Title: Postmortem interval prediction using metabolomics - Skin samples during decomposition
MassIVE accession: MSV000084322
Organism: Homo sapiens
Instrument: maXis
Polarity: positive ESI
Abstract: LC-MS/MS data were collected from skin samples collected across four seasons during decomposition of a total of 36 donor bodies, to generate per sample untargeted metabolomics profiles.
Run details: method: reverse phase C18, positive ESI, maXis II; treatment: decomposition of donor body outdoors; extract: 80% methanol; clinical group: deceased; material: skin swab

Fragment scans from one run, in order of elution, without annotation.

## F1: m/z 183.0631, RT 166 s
111.083 (100), 109.105 (83), 139.122 (71), 165.121 (64), 111.026 (58), 177.966 (43), 121.049 (42), 139.145 (42), 159.972 (33), 159.947 (24)

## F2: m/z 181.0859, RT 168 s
181.082 (100), 159.976 (34), 163.076 (28), 159.951 (26), 171.064 (22), 159.913 (21), 105.033 (20), 122.033 (20), 179.092 (20), 153.056 (18)

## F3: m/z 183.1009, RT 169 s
160.972 (100), 165.078 (95), 159.944 (77), 165.100 (76), 123.119 (58), 166.129 (58), 111.109 (56), 118.934 (48), 159.972 (46), 141.961 (38)

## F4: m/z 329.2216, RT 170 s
329.220 (100), 287.135 (22), 149.066 (14), 221.075 (14), 175.120 (13), 285.117 (10), 313.149 (9), 253.116 (8), 293.219 (8), 311.130 (8)

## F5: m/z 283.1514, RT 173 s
283.149 (100), 281.142 (30), 265.252 (27), 163.152 (22), 165.095 (22), 219.107 (20), 123.047 (18), 265.153 (17), 264.126 (16), 155.108 (16)

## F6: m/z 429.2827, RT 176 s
267.157 (100), 268.160 (14), 265.141 (10), 185.114 (7), 268.114 (3)

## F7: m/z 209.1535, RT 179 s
209.151 (100), 105.032 (33), 149.062 (31), 127.111 (30), 123.081 (16), 109.107 (13), 107.089 (13), 191.135 (12), 173.136 (10), 149.131 (10)

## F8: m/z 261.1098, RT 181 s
261.110 (100), 227.129 (6), 189.125 (5), 183.137 (4), 245.154 (4), 245.104 (3), 227.161 (3), 174.072 (3), 228.158 (3), 207.140 (2)

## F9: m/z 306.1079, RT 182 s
175.072 (100), 222.059 (93), 163.061 (86), 99.082 (77), 234.097 (77), 273.079 (77), 192.069 (76), 183.085 (63), 264.064 (59), 287.129 (59)

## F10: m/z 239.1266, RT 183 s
163.076 (100), 239.123 (67), 221.162 (41), 164.086 (33), 223.119 (33), 221.123 (32), 232.095 (28), 175.078 (26), 166.120 (26), 97.107 (23)

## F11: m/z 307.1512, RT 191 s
307.150 (100), 305.148 (19), 289.145 (10), 253.184 (9), 215.013 (9), 143.056 (7), 187.092 (7), 170.061 (7), 179.061 (7), 255.074 (6)

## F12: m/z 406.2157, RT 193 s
339.224 (100), 399.684 (98), 233.075 (86), 355.402 (77), 165.010 (70), 233.053 (69), 341.108 (69), 179.072 (66), 210.147 (61), 327.123 (60)

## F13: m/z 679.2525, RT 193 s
365.134 (100), 337.105 (48), 366.137 (22), 338.103 (8), 367.138 (6), 335.156 (5), 335.187 (4), 351.181 (3)

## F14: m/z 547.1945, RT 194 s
337.104 (100), 338.108 (18), 233.080 (15), 335.180 (4), 339.115 (3)

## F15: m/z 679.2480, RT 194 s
365.135 (100), 337.108 (42), 366.141 (29), 338.104 (7), 339.106 (5), 335.142 (5), 338.071 (4), 315.162 (4), 354.236 (4), 363.200 (4)

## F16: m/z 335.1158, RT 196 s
230.070 (100), 105.033 (12), 285.065 (10), 267.053 (8), 207.054 (6), 231.073 (5), 160.990 (4), 197.013 (3)

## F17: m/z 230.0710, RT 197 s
105.035 (100), 230.071 (69), 215.025 (53), 207.057 (35), 160.990 (35), 150.064 (34), 149.058 (29), 197.012 (28), 212.102 (25), 179.005 (18)

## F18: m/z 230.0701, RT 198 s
105.033 (100), 230.066 (86), 149.061 (57), 195.135 (27), 150.070 (26), 212.098 (25), 215.025 (24), 197.015 (20), 225.071 (15), 178.994 (14)

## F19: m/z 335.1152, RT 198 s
230.068 (100), 105.034 (39), 267.055 (31), 249.045 (26), 149.056 (23), 285.069 (22), 207.047 (21), 300.198 (19), 160.955 (18), 215.029 (17)

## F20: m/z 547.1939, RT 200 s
337.105 (100), 338.108 (27), 233.078 (26), 338.061 (4), 339.111 (3)

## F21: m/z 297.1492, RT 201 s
279.137 (100), 297.154 (89), 177.087 (68), 133.068 (53), 197.009 (30), 255.148 (29), 190.135 (28), 249.168 (27), 107.087 (25), 279.079 (25)

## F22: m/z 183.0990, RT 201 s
159.964 (100), 137.095 (55), 137.132 (36), 167.117 (32), 165.094 (30), 170.043 (14)

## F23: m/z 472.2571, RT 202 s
261.112 (100), 233.077 (44), 262.116 (28), 263.112 (23), 472.262 (16), 177.116 (14), 265.105 (12), 265.137 (11), 229.095 (10), 247.097 (8)

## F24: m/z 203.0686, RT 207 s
203.071 (100), 185.117 (33), 105.031 (18), 87.032 (18), 176.042 (18), 146.067 (16), 149.098 (16), 178.995 (16), 111.044 (15), 121.096 (15)

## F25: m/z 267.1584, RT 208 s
267.155 (100), 193.085 (7), 265.142 (6), 187.042 (5), 157.067 (5), 137.122 (5), 105.037 (5), 259.073 (5), 147.124 (5), 233.149 (4)

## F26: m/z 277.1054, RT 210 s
261.187 (100), 100.046 (85), 257.151 (84), 95.090 (74), 107.052 (69), 121.066 (68), 139.072 (68), 225.070 (68), 273.126 (68), 137.101 (67)

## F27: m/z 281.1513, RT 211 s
281.149 (100), 187.102 (54), 279.157 (53), 133.069 (52), 147.084 (41), 177.095 (38), 185.149 (36), 107.043 (34), 161.097 (30), 105.036 (28)

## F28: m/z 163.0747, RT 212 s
163.078 (100), 105.038 (35), 105.000 (9), 150.981 (5)

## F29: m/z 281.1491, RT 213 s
281.150 (100), 279.115 (37), 264.108 (32), 265.178 (31), 187.105 (29), 105.060 (26), 179.089 (22), 205.177 (22), 265.236 (22), 265.095 (21)

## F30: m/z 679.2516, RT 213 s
365.136 (100), 337.106 (59), 366.141 (27), 338.107 (11), 367.140 (7), 181.043 (4), 335.179 (4), 365.034 (4), 363.178 (3), 366.068 (3)

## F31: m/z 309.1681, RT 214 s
309.168 (100), 267.100 (31), 307.188 (24), 307.129 (19), 291.193 (17), 111.080 (12), 265.176 (11), 171.094 (11), 255.111 (10), 247.068 (9)

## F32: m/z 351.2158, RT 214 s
349.186 (100), 127.105 (19), 156.106 (18), 275.147 (15), 177.090 (15), 209.071 (14), 234.089 (14), 163.082 (13), 349.059 (13), 143.079 (13)

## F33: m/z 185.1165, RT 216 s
185.113 (100), 163.112 (28), 169.126 (20), 97.063 (18), 163.938 (18), 125.097 (17), 127.096 (17), 149.139 (16), 149.093 (13), 127.078 (12)

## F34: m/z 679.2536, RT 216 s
365.136 (100), 337.103 (40), 366.141 (16), 338.106 (10), 337.048 (4)

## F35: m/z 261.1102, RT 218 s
91.053 (100), 186.206 (97), 208.143 (95), 107.065 (81), 188.001 (81), 226.857 (75), 109.030 (73), 209.139 (73), 161.074 (72), 144.984 (69)

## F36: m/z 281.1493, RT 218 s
281.151 (100), 225.091 (24), 211.075 (22), 189.128 (20), 197.061 (18), 279.214 (14), 200.108 (14), 200.851 (14), 211.133 (14), 253.140 (14)

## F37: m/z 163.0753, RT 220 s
163.078 (100), 105.035 (20), 133.055 (17), 107.057 (13)

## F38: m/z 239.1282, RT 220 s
163.076 (100), 239.132 (92), 221.049 (35), 105.031 (32), 203.140 (29), 221.145 (29), 164.074 (26), 135.086 (24), 153.125 (21), 234.077 (17)

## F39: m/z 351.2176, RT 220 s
349.194 (100), 349.154 (63), 211.133 (59), 209.087 (24), 333.192 (24), 212.114 (23), 255.005 (22), 105.034 (22), 193.126 (21), 293.129 (21)

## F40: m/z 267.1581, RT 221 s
267.155 (100), 231.133 (8), 149.055 (7), 85.059 (7), 169.042 (6), 207.103 (6), 191.072 (6), 153.012 (6), 164.108 (6), 189.045 (5)

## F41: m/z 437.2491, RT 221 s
437.244 (100), 435.238 (88), 325.070 (23), 183.093 (22), 435.052 (21), 258.090 (20), 239.045 (18), 415.126 (18), 418.230 (18), 319.055 (17)

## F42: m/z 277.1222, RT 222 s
277.123 (100), 249.117 (18), 231.120 (14), 249.082 (12), 259.116 (10), 262.096 (8), 250.094 (8), 171.105 (6), 241.105 (6), 172.040 (6)

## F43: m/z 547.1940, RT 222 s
337.103 (100), 233.077 (38), 338.112 (24), 234.076 (5), 335.203 (4)

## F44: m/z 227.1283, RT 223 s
227.132 (100), 105.036 (55), 209.142 (55), 211.092 (31), 163.116 (27), 127.111 (25), 119.091 (25), 191.146 (24), 167.096 (21), 182.135 (21)

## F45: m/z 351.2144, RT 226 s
351.212 (100), 349.199 (14), 333.204 (3), 211.140 (2), 145.106 (2), 104.996 (2), 149.056 (1), 333.127 (1), 207.953 (1), 249.144 (1)

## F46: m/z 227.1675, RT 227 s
149.057 (100), 211.103 (71), 209.150 (37), 109.100 (35), 105.028 (33), 191.150 (32), 192.083 (30), 209.124 (29), 127.114 (28), 183.107 (27)

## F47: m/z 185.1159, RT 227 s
163.114 (100), 145.103 (31), 148.122 (28), 181.129 (25), 149.092 (19), 97.068 (19), 117.974 (18), 183.092 (17), 168.116 (16), 167.153 (14)

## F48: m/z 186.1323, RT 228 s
163.115 (100), 169.086 (57), 135.117 (40), 123.077 (38), 145.105 (38), 95.090 (33), 97.092 (33), 170.067 (33), 169.118 (32), 121.097 (31)

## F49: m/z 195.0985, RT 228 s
177.126 (100), 144.977 (47), 113.065 (43), 107.054 (39), 108.090 (31), 177.089 (30), 178.994 (30), 173.976 (29), 176.119 (26)

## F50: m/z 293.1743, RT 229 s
293.172 (100), 209.118 (15), 291.160 (11), 277.163 (11), 163.103 (10), 211.163 (10), 291.127 (10), 215.021 (7), 107.086 (7), 123.080 (7)

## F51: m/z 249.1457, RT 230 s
233.148 (100), 151.062 (55), 233.218 (53), 105.021 (46), 199.021 (41), 231.133 (39), 217.088 (36), 197.015 (32), 166.057 (27), 216.252 (13)

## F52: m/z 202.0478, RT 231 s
196.999 (100), 120.984 (93), 156.124 (70), 142.075 (66)

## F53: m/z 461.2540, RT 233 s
233.080 (100), 251.160 (39), 459.208 (18), 234.086 (18), 459.157 (8), 461.253 (8), 249.140 (8), 252.166 (5), 278.140 (4), 189.098 (4)

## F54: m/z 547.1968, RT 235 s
337.104 (100), 233.080 (24), 338.109 (20), 337.031 (6), 339.106 (5), 338.058 (4), 227.121 (4), 385.760 (3), 336.994 (3)

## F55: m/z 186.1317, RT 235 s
181.130 (100), 163.110 (94), 167.146 (56), 84.959 (45), 125.099 (32), 111.076 (26), 164.980 (25), 110.107 (24), 95.085 (22), 167.105 (21)

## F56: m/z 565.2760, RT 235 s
337.103 (100), 338.100 (19), 261.104 (17), 251.162 (11), 325.193 (9), 326.208 (7), 335.180 (7), 337.053 (7), 563.285 (6), 249.111 (5)

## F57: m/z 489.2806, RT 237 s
261.109 (100), 251.162 (17), 262.115 (14), 249.142 (8), 252.167 (3)

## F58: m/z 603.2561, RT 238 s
365.137 (100), 366.142 (22), 261.115 (18), 366.100 (8), 133.091 (7), 365.033 (6), 262.119 (6), 337.105 (5), 184.076 (5), 362.172 (5)

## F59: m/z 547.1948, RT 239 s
337.103 (100), 338.109 (21), 233.072 (14), 335.184 (6), 339.116 (4), 337.040 (4), 307.185 (3)

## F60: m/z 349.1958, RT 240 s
349.199 (100), 294.201 (26), 311.231 (14), 168.112 (11), 317.951 (11), 290.093 (10), 243.067 (10), 313.226 (10), 333.273 (10), 191.091 (9)

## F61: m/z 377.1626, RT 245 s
258.101 (100), 295.084 (22), 197.013 (20), 313.094 (13), 259.106 (12), 215.017 (12), 277.069 (10), 179.003 (9), 160.984 (9), 105.031 (9)

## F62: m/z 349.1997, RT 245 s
349.203 (100), 258.095 (12), 329.220 (12), 141.054 (11), 188.117 (9), 347.122 (9), 275.196 (9), 270.116 (9), 347.172 (9), 331.154 (9)

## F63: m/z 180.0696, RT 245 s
105.032 (100), 133.022 (41), 133.089 (23), 125.098 (21), 172.992 (21), 106.023 (20), 115.012 (19), 93.119 (18), 106.035 (16), 171.026 (15)

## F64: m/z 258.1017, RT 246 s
215.021 (100), 105.034 (71), 163.076 (60), 258.103 (58), 240.134 (55), 164.077 (48), 197.011 (47), 160.989 (32), 179.002 (28), 239.127 (22)

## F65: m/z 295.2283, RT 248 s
277.216 (100), 189.111 (57), 278.212 (25), 163.117 (16), 259.214 (15), 125.101 (12), 113.095 (12), 99.075 (11), 179.150 (11), 153.115 (11)

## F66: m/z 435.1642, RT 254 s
435.162 (100), 433.247 (4), 261.116 (1), 235.135 (1), 175.110 (1), 317.138 (1), 433.170 (1), 377.149 (1), 417.237 (1), 347.106 (1)

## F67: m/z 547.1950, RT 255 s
337.105 (100), 233.079 (30), 338.109 (18), 261.110 (9), 337.022 (8), 515.729 (7), 260.088 (7), 306.179 (5), 127.070 (5), 265.135 (5)

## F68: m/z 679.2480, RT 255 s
365.136 (100), 337.106 (35), 366.132 (27), 338.110 (9), 365.061 (8), 443.215 (5), 445.238 (4), 339.100 (4), 122.089 (3), 658.359 (3)

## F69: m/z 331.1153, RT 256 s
331.112 (100), 149.061 (64), 314.266 (11), 177.077 (11), 275.200 (7), 94.067 (6), 247.169 (6), 277.184 (5), 107.047 (4), 215.998 (4)

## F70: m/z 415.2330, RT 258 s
261.112 (100), 261.041 (10), 262.113 (9), 235.136 (9), 175.113 (8), 233.070 (7), 126.093 (7), 221.156 (7), 395.197 (6), 241.061 (6)

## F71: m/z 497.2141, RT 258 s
261.112 (100), 259.094 (40), 262.116 (14), 260.095 (9), 437.177 (5), 175.117 (5)

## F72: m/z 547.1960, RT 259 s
337.104 (100), 338.106 (17), 233.081 (12), 338.075 (8), 337.981 (4), 366.138 (4), 329.131 (4), 118.050 (3), 544.290 (3), 339.119 (3)

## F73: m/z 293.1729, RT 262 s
293.171 (100), 123.045 (24), 235.134 (18), 277.213 (15), 183.103 (11), 258.185 (9), 151.041 (9), 181.123 (8), 271.026 (8), 134.037 (7)

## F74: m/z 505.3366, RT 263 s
505.338 (100), 267.156 (16), 261.106 (9), 503.310 (7), 503.283 (7), 293.171 (5), 366.191 (5), 233.077 (5), 265.128 (4), 277.199 (4)

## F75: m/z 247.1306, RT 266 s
247.132 (100), 215.074 (7), 231.143 (6), 231.065 (5), 211.055 (4), 203.162 (4), 113.095 (4), 229.132 (4), 185.141 (3), 217.167 (1)

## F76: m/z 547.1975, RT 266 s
337.104 (100), 338.115 (19), 233.084 (16), 545.335 (4), 275.119 (4), 311.270 (4), 338.065 (4), 233.119 (4), 287.141 (4), 261.118 (4)

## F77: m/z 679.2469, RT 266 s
365.138 (100), 337.104 (42), 366.141 (18), 338.110 (15), 351.204 (8), 353.233 (5), 352.222 (5), 367.139 (4), 365.192 (4), 349.202 (4)

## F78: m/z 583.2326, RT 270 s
583.232 (100), 523.218 (29), 463.182 (27), 261.115 (17), 523.170 (16), 581.338 (14), 201.124 (11), 219.117 (10), 267.169 (9), 371.151 (9)

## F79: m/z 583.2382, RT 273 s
583.240 (100), 267.157 (39), 523.220 (28), 581.257 (14), 581.364 (14), 233.078 (14), 337.111 (13), 403.170 (12), 463.179 (12), 581.129 (11)

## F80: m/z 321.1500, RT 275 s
321.146 (100), 319.154 (31), 319.099 (14), 123.044 (13), 119.087 (13), 151.087 (13), 302.188 (13), 166.069 (12), 222.086 (12), 136.084 (12)

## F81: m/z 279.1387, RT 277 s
279.142 (100), 211.075 (14), 237.090 (13), 159.082 (8), 159.093 (8), 239.107 (7), 105.030 (7), 158.029 (7), 97.100 (7), 169.052 (7)

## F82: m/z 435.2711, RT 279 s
435.270 (100), 433.253 (31), 375.209 (8), 399.245 (8), 229.133 (8), 301.102 (8), 365.125 (6), 196.138 (6), 83.082 (6), 233.164 (6)

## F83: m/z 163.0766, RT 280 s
163.077 (100), 105.033 (36), 125.081 (5), 145.106 (4), 105.004 (4)

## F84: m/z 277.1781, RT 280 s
209.112 (100), 155.084 (90), 105.032 (89), 109.099 (86), 261.221 (83), 123.083 (77), 273.132 (77), 219.163 (76), 259.192 (74), 217.056 (70)

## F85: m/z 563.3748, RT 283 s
563.372 (100), 353.096 (30), 561.333 (11), 233.084 (6), 261.111 (5), 503.296 (5), 337.114 (5), 337.101 (5), 547.269 (5), 267.160 (4)

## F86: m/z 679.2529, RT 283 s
365.134 (100), 337.108 (63), 366.142 (16), 335.208 (13), 338.110 (11), 336.218 (5), 335.169 (5), 353.111 (4), 197.104 (4), 339.119 (4)

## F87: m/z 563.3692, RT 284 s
563.369 (100), 561.348 (12), 353.097 (10), 447.266 (10), 337.109 (9), 561.306 (8), 233.081 (8), 247.141 (8), 261.109 (7), 262.116 (7)

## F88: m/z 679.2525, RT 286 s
365.139 (100), 337.106 (48), 366.138 (18), 338.107 (8), 367.115 (6), 365.200 (5), 677.363 (3), 335.221 (3)

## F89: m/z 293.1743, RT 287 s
293.173 (100), 123.042 (14), 236.122 (12), 183.087 (12), 159.125 (11), 209.150 (11), 235.128 (10), 91.057 (10), 183.121 (9), 188.116 (9)

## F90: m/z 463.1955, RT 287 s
463.198 (100), 347.114 (11), 261.113 (4), 461.249 (4), 461.286 (4), 348.123 (3), 233.072 (3), 254.087 (2), 395.046 (2), 417.232 (2)

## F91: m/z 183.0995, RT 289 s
107.086 (100), 159.970 (93), 90.921 (84), 105.035 (84), 141.116 (80), 163.075 (70), 148.979 (61), 172.984 (58), 167.099 (51), 112.074 (34)

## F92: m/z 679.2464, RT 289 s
365.135 (100), 337.101 (50), 366.138 (32), 335.219 (18), 366.104 (15), 365.081 (14), 338.106 (9), 336.223 (9), 363.211 (8), 435.236 (7)

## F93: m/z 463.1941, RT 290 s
463.193 (100), 243.096 (11), 243.062 (8), 461.240 (7), 233.077 (7), 204.155 (7), 245.119 (6), 100.046 (6), 217.073 (6), 341.161 (6)

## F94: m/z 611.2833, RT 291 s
365.135 (100), 366.139 (21), 609.259 (11), 365.065 (10), 243.078 (8), 367.138 (7), 609.320 (6), 267.155 (6), 277.132 (5), 549.230 (5)

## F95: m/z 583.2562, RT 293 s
337.106 (100), 338.112 (19), 583.248 (10), 335.216 (9), 267.152 (8), 581.331 (4), 217.050 (4), 337.237 (4), 240.124 (4), 433.279 (4)

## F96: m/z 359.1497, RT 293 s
163.076 (100), 201.068 (64), 105.022 (60), 166.118 (58), 357.199 (54), 161.104 (52), 293.202 (52), 102.027 (51), 123.119 (50), 297.183 (48)

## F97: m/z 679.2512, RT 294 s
365.135 (100), 337.107 (77), 366.141 (22), 338.110 (11), 367.140 (5), 365.030 (4), 677.357 (4), 368.132 (3), 275.123 (3)

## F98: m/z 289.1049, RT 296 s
289.104 (100), 211.212 (22), 251.205 (16), 269.193 (15), 189.052 (15), 215.150 (14), 151.159 (13), 229.095 (12), 267.026 (12), 273.186 (12)

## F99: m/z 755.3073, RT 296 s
755.307 (100), 695.280 (12), 253.159 (8), 313.183 (7), 575.236 (6), 635.279 (6), 636.276 (5), 195.110 (5), 697.286 (4), 167.085 (4)

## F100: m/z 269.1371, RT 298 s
269.135 (100), 267.148 (9), 99.071 (6), 245.057 (5), 172.132 (4), 159.026 (4), 93.058 (4), 149.140 (4), 163.079 (4), 148.110 (3)

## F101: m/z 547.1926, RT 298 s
337.103 (100), 338.109 (28), 233.079 (18), 545.364 (13), 339.107 (6), 249.147 (6), 333.181 (5), 545.319 (5), 487.244 (4), 338.070 (4)

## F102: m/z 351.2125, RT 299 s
351.211 (100), 349.204 (32), 123.041 (12), 255.066 (11), 112.047 (10), 249.075 (9), 254.103 (9), 181.044 (8), 164.086 (8), 211.106 (8)

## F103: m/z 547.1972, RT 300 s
337.105 (100), 307.094 (34), 338.106 (34), 233.082 (20), 545.348 (11), 308.096 (10), 261.103 (9), 339.117 (6), 336.962 (5), 545.273 (5)

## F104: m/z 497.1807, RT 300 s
261.113 (100), 497.186 (71), 337.086 (22), 261.072 (16), 269.131 (13), 277.068 (10), 125.095 (9), 135.076 (9), 338.099 (9), 117.062 (8)

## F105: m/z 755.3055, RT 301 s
755.312 (100), 695.285 (36), 636.271 (16), 635.249 (15), 575.264 (14), 635.278 (13), 695.243 (12), 185.098 (8), 337.101 (8), 169.083 (8)

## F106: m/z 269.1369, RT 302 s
269.138 (100), 267.160 (11), 251.174 (9), 251.198 (8), 267.194 (8), 105.037 (6), 181.031 (6), 179.113 (5), 225.134 (5), 149.066 (4)

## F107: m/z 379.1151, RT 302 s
379.115 (100), 377.245 (11), 179.063 (5), 149.061 (5), 167.071 (5), 313.101 (5), 135.067 (4), 161.054 (4), 179.034 (4), 229.199 (4)

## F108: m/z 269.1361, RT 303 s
269.139 (100), 267.154 (32), 251.160 (17), 141.123 (15), 97.024 (15), 251.203 (11), 229.217 (10), 250.127 (10), 251.109 (10), 199.175 (10)

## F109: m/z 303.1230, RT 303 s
303.121 (100), 301.184 (16), 285.115 (13), 152.015 (12), 287.115 (11), 177.121 (11), 301.147 (10), 91.056 (10), 267.200 (10), 145.086 (8)

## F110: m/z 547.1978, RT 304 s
337.102 (100), 233.081 (18), 545.346 (15), 338.112 (14), 545.277 (8), 335.222 (6), 359.209 (6), 337.015 (6), 337.227 (5), 319.195 (5)

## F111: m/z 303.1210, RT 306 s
157.109 (100), 186.095 (88), 287.170 (79), 109.095 (74), 217.076 (67), 96.045 (66), 225.089 (62), 301.115 (59), 234.145 (58), 260.109 (53)

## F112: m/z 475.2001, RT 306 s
149.060 (100), 193.089 (76), 475.206 (66), 163.075 (51), 117.091 (51), 341.104 (44), 415.185 (32), 234.078 (29), 105.034 (28), 233.082 (24)

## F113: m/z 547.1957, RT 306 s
337.103 (100), 233.081 (25), 338.106 (23), 545.353 (18), 545.297 (9), 335.207 (5), 261.104 (5), 89.057 (4), 338.059 (4), 339.119 (4)

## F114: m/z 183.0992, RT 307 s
183.099 (100), 141.958 (20), 95.051 (12), 123.098 (12), 159.969 (11), 165.093 (11), 123.070 (10), 165.078 (9)

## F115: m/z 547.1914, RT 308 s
337.106 (100), 338.111 (28), 233.076 (18), 545.333 (18), 337.042 (9), 261.106 (8), 233.047 (6), 339.113 (5), 335.217 (5), 385.189 (5)

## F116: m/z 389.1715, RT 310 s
389.167 (100), 341.122 (33), 333.107 (18), 93.072 (18), 343.122 (14), 323.121 (13), 136.927 (13), 111.081 (11), 343.100 (10), 258.052 (10)

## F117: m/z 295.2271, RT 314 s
277.215 (100), 189.109 (40), 279.241 (33), 278.226 (29), 279.220 (24), 278.188 (20), 195.141 (19), 225.085 (19), 192.134 (18), 192.159 (18)

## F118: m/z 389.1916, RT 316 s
359.132 (100), 163.075 (78), 93.070 (44), 101.063 (37), 233.076 (36), 233.090 (35), 387.231 (35), 177.037 (31), 371.154 (28), 191.065 (27)
